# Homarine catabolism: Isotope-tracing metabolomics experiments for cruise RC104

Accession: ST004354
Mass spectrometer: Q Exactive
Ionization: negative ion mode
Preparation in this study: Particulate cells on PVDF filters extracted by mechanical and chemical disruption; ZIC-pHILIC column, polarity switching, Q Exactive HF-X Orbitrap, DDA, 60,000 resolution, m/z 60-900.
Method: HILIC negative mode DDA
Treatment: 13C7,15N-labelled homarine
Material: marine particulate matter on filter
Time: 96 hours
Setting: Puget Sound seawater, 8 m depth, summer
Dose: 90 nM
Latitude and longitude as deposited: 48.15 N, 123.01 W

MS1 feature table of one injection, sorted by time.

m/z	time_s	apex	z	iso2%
151.950	683	2.0e4	-	-
211.067	684	1.4e4	-	-
61.115	685	8.7e4	-	-
143.034	685	5.4e4	-	-
211.278	685	4.2e4	-	-
79.956	685	3.9e4	-	-
163.062	685	3.8e4	-	-
212.017	685	2.7e4	-	-
187.060	685	2.6e4	-	-
99.007	685	1.7e4	-	-
66.008	685	1.6e4	-	-
121.003	685	1.4e4	-	-
147.029	685	1.3e4	-	-
256.095	687	1.1e5	1	-
197.021	687	1.0e5	-	-
163.986	687	7.6e4	-	-
195.050	687	7.6e4	-	-
152.970	687	3.5e4	-	-
125.003	687	3.4e4	-	-
304.071	687	3.2e4	-	-
226.048	687	2.9e4	-	-
154.946	687	2.8e4	-	-
157.061	687	2.7e4	-	-
78.958	687	2.7e4	-	-
222.994	687	2.3e4	-	-
77.968	687	1.9e4	-	-
340.065	687	1.8e4	-	-
116.019	687	1.8e4	-	-
150.022	687	1.6e4	-	-
125.000	687	1.6e4	-	-
95.013	687	1.5e4	-	-
138.969	687	1.4e4	-	-
172.957	688	1.0e5	-	-
85.028	688	6.9e4	-	-
141.003	688	4.3e4	-	-
96.983	688	3.8e4	-	-
235.953	688	3.6e4	-	-
116.927	688	3.5e4	-	-
237.002	688	3.5e4	-	-
212.131	688	3.2e4	-	-
211.082	688	2.1e4	-	-
145.013	688	2.0e4	-	-
156.980	688	1.4e4	-	-
82.953	689	3.3e4	-	-
98.973	689	3.2e4	-	-
125.006	689	2.3e4	-	-
61.115	689	1.9e4	-	-
192.975	689	1.7e4	-	-
237.061	689	1.6e4	-	-
92.974	689	1.5e4	-	-
212.026	689	1.4e4	-	-
61.001	691	1.1e5	-	-
134.959	691	9.1e4	1	16
95.975	691	8.3e4	-	-
121.028	691	7.3e4	-	-
212.018	692	2.6e4	-	-
100.039	692	2.3e4	-	-
61.002	692	1.5e4	-	-
215.082	692	1.5e4	-	-
84.950	692	1.4e4	-	-
78.966	692	1.3e4	-	-
120.055	693	9.2e4	-	-
134.035	693	9.1e4	-	-
130.040	693	7.9e4	-	-
148.051	693	7.8e4	-	-
118.040	693	7.6e4	-	-
136.050	693	7.5e4	-	-
133.051	693	7.2e4	-	-
131.035	693	7.0e4	-	-
122.035	693	6.9e4	-	-
121.051	693	6.3e4	-	-
163.062	693	6.0e4	-	-
157.051	693	5.7e4	-	-
147.066	693	5.6e4	-	-
150.066	693	5.3e4	-	-
162.066	693	5.3e4	-	-
107.024	693	5.2e4	-	-
90.008	693	4.6e4	-	-
171.067	693	4.5e4	-	-
124.050	693	4.2e4	-	-
159.067	693	4.1e4	-	-
121.039	693	3.9e4	-	-
98.948	693	3.9e4	-	-
110.035	693	3.8e4	-	-
186.078	693	3.5e4	-	-
144.056	693	3.5e4	-	-
137.034	693	3.0e4	-	-
177.077	693	2.8e4	-	-
172.062	693	2.7e4	-	-
108.019	693	2.7e4	-	-
93.008	693	2.6e4	-	-
108.055	693	2.6e4	-	-
125.034	693	2.6e4	-	-
141.965	693	2.5e4	-	-
96.055	693	2.5e4	-	-
150.937	693	2.4e4	-	-
119.024	693	2.1e4	-	-
146.071	693	2.0e4	-	-
133.040	693	1.8e4	-	-
134.071	693	1.8e4	-	-
110.023	693	1.8e4	-	-
135.055	693	1.8e4	-	-
116.024	693	1.7e4	-	-
156.938	693	1.5e4	-	-
123.019	693	1.3e4	-	-
61.017	695	5.9e4	-	-
127.050	695	2.6e4	-	-
127.896	695	1.5e4	-	-
155.001	696	5.1e4	-	-
191.055	696	2.6e4	-	-
106.942	696	2.0e4	-	-
178.814	696	1.5e4	-	-
61.000	697	1.0e5	-	-
121.028	697	9.4e4	1	-
331.114	697	3.5e4	-	-
90.932	697	2.2e4	-	-
241.011	697	1.9e4	-	-
158.955	697	1.4e4	-	-
134.981	699	1.1e5	-	-
214.081	699	9.9e4	-	-
174.940	699	3.3e4	-	-
102.987	699	2.6e4	-	-
239.140	699	1.6e4	-	-
141.018	699	1.5e4	-	-
96.976	700	1.0e5	-	-
145.051	700	6.3e4	-	-
192.972	700	4.0e4	-	-
211.037	700	2.7e4	-	-
65.997	700	2.3e4	-	-
168.014	700	1.7e4	-	-
150.958	701	3.4e4	-	-
155.999	701	3.3e4	-	-
208.949	701	2.7e4	-	-
191.975	703	3.6e4	-	-
125.899	703	3.1e4	-	-
173.045	703	3.1e4	-	-
157.997	703	1.4e4	-	-
190.974	704	8.7e4	-	-
92.928	704	1.5e4	-	-
180.957	705	2.6e4	-	-
214.933	705	2.1e4	-	-
185.041	705	1.8e4	-	-
105.935	705	1.6e4	-	-
157.011	705	1.4e4	-	-
61.017	706	1.0e5	-	-
206.952	708	7.1e4	-	-
286.069	708	3.3e4	-	-
198.955	708	2.6e4	-	-
172.976	709	5.5e4	-	-
149.962	709	3.3e4	-	-
113.034	709	2.6e4	-	-
61.001	710	8.7e4	-	-
142.962	710	2.2e4	-	-
135.981	710	1.8e4	-	-
222.929	710	1.6e4	-	-
122.966	710	1.3e4	-	-
211.279	711	4.3e4	-	-
164.938	711	1.9e4	-	-
174.973	711	1.9e4	-	-
363.078	711	1.8e4	-	-
61.017	713	9.4e4	-	-
272.924	713	2.3e4	-	-
129.091	713	2.3e4	-	-
173.977	713	1.7e4	-	-
214.080	714	1.1e5	-	-
256.946	714	2.6e4	-	-
212.094	715	8.1e4	-	-
188.954	715	2.0e4	-	-
157.011	715	1.6e4	-	-
207.952	716	1.9e4	-	-
238.948	716	1.7e4	-	-
171.025	716	1.5e4	-	-
212.054	718	8.1e4	-	-
118.003	718	1.7e4	-	-
131.045	719	1.0e5	-	-
143.070	719	1.3e4	-	-
341.108	720	7.7e4	1	-
212.124	720	1.7e4	-	-
98.973	720	1.4e4	-	-
254.028	721	5.2e4	-	-
159.066	721	3.5e4	-	-
146.071	721	1.6e4	-	-
110.043	721	1.6e4	-	-
160.051	721	1.5e4	-	-
145.049	723	3.1e4	-	-
270.006	723	1.8e4	-	-
404.104	724	9.2e4	-	-
188.056	724	3.3e4	-	-
136.862	724	3.0e4	-	-
294.023	724	2.3e4	-	-
144.014	724	2.2e4	-	-
377.085	724	2.2e4	-	-
101.034	724	1.6e4	-	-
121.003	724	1.5e4	-	-
104.034	725	8.3e4	-	-
346.055	725	4.6e4	-	-
80.010	725	3.5e4	-	-
166.028	725	3.1e4	-	-
284.009	725	1.9e4	-	-
116.070	725	1.8e4	-	-
